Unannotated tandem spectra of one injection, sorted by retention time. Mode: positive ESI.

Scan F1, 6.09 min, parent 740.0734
mass/charge	Intensity
680.497	999
556.505	751
681.499	705
557.511	349
740.071	151

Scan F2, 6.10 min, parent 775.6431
mass/charge	Intensity
717.590	999
184.073	239
775.642	138

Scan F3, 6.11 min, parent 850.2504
mass/charge	Intensity
850.251	999
355.071	579
371.102	411
445.121	259
429.089	227
815.214	194
341.019	166
281.052	147
503.109	78
266.999	71
223.064	50
297.082	49
519.140	48
577.127	37
415.036	25
221.085	22
207.032	19
593.156	13
799.177	13
463.127	13
147.066	12

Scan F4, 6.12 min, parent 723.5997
mass/charge	Intensity
723.598	999
664.526	275
540.532	148
510.522	31
516.514	14

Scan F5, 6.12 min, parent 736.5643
mass/charge	Intensity
736.563	999
516.524	83
534.524	79
707.032	67
294.284	27
696.451	25
469.802	19
666.443	18
535.534	17
696.482	16
611.265	10
86.097	7
711.530	6
707.530	6
670.459	6
162.949	5

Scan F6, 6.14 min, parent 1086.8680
mass/charge	Intensity
717.590	999
739.574	668
1086.871	504
184.073	139
680.497	131
718.594	72
740.577	39
556.502	33

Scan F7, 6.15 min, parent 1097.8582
mass/charge	Intensity
739.574	999
1097.865	523
680.501	162
740.576	63
556.507	50

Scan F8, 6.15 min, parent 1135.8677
mass/charge	Intensity
739.568	999
680.504	215
1105.850	161
740.567	142
556.503	118
1106.354	59
1076.290	51
1105.903	45
681.481	39
756.556	29
1105.794	25

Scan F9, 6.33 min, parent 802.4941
mass/charge	Intensity
802.494	999
715.459	346
532.235	182
445.202	107
223.971	47
749.459	17
579.528	15
393.297	9
799.927	7

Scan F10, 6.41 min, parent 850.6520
mass/charge	Intensity
850.653	999
790.495	703
579.533	225
789.487	33
100.113	31
327.287	17
734.481	15

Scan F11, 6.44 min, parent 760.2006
mass/charge	Intensity
760.202	999
371.102	505
355.070	414
429.090	192
445.122	163
341.020	122
281.051	110
267.001	77
223.063	52
297.084	30
207.034	27
579.534	18
503.104	16
373.082	16

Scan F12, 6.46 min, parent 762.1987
mass/charge	Intensity
762.204	999
373.099	159
357.067	147
355.070	141
371.103	132
447.115	92
430.090	73
356.072	67
281.051	64
445.123	56
431.093	53
372.098	50
446.120	43
429.086	42
184.075	37
266.996	35
343.012	34
267.998	31
341.017	31
269.000	27
207.035	25
225.058	24
223.067	23
299.082	20
282.057	16
283.055	15
431.067	15
342.018	14
298.089	14
224.072	12
372.125	12
297.086	11
677.147	10
675.151	10
521.148	9
209.033	9

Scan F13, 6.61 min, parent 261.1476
mass/charge	Intensity
98.974	999
201.068	604
159.999	400
159.035	353
160.033	323
141.043	303
141.002	289
140.001	281
201.053	224
159.000	184
99.979	182
141.009	87

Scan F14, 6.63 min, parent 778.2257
mass/charge	Intensity
778.227	999
593.545	911
371.098	397
743.628	247
579.561	196
355.070	188
579.517	153
445.121	124
297.072	117
593.566	110
579.534	109
772.635	76
221.044	61
429.125	56

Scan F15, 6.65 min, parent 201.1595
mass/charge	Intensity
201.157	999
159.967	565
141.006	233
98.977	188
99.980	174
142.081	130
54.998	129
141.035	103
115.984	94
83.001	79
143.039	78
100.962	66
117.101	47
83.007	40
183.098	29

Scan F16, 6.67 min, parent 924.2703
mass/charge	Intensity
924.269	999
371.102	391
355.071	387
429.089	346
445.121	247
889.234	203
341.019	134
281.052	98
503.109	55
519.138	51
266.999	49
223.064	31
297.083	31
651.146	20
221.085	19
415.037	19
577.126	14
207.032	13
873.204	10
593.159	9
147.066	9
667.177	9
295.104	8
463.133	8

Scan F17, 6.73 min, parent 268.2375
mass/charge	Intensity
143.153	999
268.237	952
209.167	706
127.086	326
152.104	272
108.082	172
226.116	166
150.094	135
147.994	134
251.984	131
226.153	124
126.086	108
88.107	104
84.045	101
84.083	101
59.062	85
167.046	71
126.093	62
99.046	55
59.052	42
185.135	37

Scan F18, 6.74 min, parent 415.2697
mass/charge	Intensity
415.272	999
88.115	149
303.144	50
89.116	50
102.126	49
295.192	33

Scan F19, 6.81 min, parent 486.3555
mass/charge	Intensity
486.356	999
88.114	492
399.248	109

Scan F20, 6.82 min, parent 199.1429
mass/charge	Intensity
199.143	999
157.974	595
157.097	404
98.961	262
98.973	254
57.937	236
116.947	163
113.979	89
139.090	79
158.018	74
115.050	72
111.960	71
67.057	55
138.967	40
74.025	29
54.990	25
181.012	23
175.983	22
139.080	20
126.974	19
97.048	17

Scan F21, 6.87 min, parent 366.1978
mass/charge	Intensity
279.093	999
88.113	304
366.202	207
201.048	120
282.176	67
296.905	59
324.203	41
223.106	37
198.011	24

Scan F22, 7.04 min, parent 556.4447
mass/charge	Intensity
556.437	999
371.228	619
538.536	123
177.114	96
89.060	87
539.434	74
498.284	57
538.546	49
133.084	44
283.170	21
265.283	21
264.268	21
539.414	15

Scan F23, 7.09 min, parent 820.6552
mass/charge	Intensity
762.600	999
820.654	193
184.073	131

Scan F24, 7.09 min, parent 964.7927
mass/charge	Intensity
574.516	999
964.790	486
413.266	183

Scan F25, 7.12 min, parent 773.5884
mass/charge	Intensity
762.601	999
725.516	160
184.074	156
773.583	142
601.516	74
763.591	57
764.607	56
579.542	45
763.617	40
492.344	25

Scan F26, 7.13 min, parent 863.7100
mass/charge	Intensity
762.603	999
184.075	123
763.604	108
863.723	62
593.288	32
784.580	26
764.612	22

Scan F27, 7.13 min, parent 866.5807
mass/charge	Intensity
866.589	999
784.586	920
725.508	142
601.520	87

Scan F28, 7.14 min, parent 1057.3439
mass/charge	Intensity
1057.335	999
781.573	980
782.078	182
492.347	91
646.450	32
492.330	27

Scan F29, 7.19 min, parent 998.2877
mass/charge	Intensity
998.288	999
371.102	313
355.071	273
429.090	236
445.121	207
963.252	184
503.108	127
341.019	97
281.052	95
519.140	43
267.000	32
223.063	23
297.083	21
415.038	18
221.085	16
725.165	12
947.220	11
741.197	10
207.033	9
593.158	9
295.104	7
577.126	7
147.066	7
651.145	7

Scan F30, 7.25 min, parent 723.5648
mass/charge	Intensity
582.544	999
723.562	853
580.538	256
581.541	216
579.533	22

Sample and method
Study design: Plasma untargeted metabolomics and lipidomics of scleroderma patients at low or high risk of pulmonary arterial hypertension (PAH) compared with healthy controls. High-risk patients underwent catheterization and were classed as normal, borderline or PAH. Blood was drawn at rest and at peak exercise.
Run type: standard
Method: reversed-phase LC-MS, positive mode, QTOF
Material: lipid standards
Title: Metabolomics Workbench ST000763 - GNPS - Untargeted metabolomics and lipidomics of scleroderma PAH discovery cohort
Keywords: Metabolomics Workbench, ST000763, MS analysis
